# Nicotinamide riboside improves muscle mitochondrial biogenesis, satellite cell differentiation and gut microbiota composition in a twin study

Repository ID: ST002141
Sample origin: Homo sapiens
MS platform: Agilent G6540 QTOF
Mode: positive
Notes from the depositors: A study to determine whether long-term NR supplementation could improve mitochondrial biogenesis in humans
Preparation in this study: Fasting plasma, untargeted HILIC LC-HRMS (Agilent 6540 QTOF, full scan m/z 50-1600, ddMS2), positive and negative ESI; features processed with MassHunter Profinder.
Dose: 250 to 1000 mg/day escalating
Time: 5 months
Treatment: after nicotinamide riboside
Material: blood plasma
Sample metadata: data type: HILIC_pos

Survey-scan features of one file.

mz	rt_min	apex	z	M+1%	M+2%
679.511	5.05	4.4e2	-	-	-
526.431	5.06	2.1e3	-	-	-
707.495	5.06	7.7e2	-	-	-
322.286	5.06	6.1e2	-	-	-
125.032	5.06	5.9e2	-	-	-
155.119	5.06	4.8e2	-	-	-
208.135	5.06	4.4e2	-	-	-
158.068	5.07	1.2e3	-	-	-
237.168	5.07	6.8e2	-	-	-
923.010	5.07	6.6e2	-	-	-
114.092	5.07	4.4e2	-	-	-
241.155	5.08	1.5e3	-	-	-
496.420	5.08	1.3e3	-	-	-
316.321	5.08	6.0e2	-	-	-
414.268	5.08	5.1e2	-	-	-
128.081	5.08	4.8e2	-	-	-
312.325	5.08	4.5e2	-	-	-
300.202	5.09	6.6e2	-	-	-
702.536	5.09	5.1e2	-	-	-
243.286	5.10	5.0e2	-	-	-
196.024	5.10	4.2e2	-	-	-
140.069	5.11	1.5e3	-	-	-
308.291	5.11	5.8e2	-	-	-
239.993	5.11	5.2e2	-	-	-
158.964	5.12	1.7e3	-	-	-
359.124	5.12	1.6e3	-	-	-
60.081	5.12	7.3e2	-	-	-
528.198	5.12	6.4e2	-	-	-
416.141	5.12	4.7e2	-	-	-
483.407	5.13	8.5e2	-	-	-
501.198	5.13	8.3e2	-	-	-
217.992	5.13	5.9e2	-	-	-
392.289	5.13	4.8e2	-	-	-
154.026	5.14	1.7e3	-	-	-
457.161	5.14	6.9e2	-	-	-
296.011	5.14	5.9e2	-	-	-
212.173	5.14	5.3e2	-	-	-
408.179	5.14	4.7e2	-	-	-
288.088	5.14	4.2e2	-	-	-
125.107	5.15	1.9e3	-	-	-
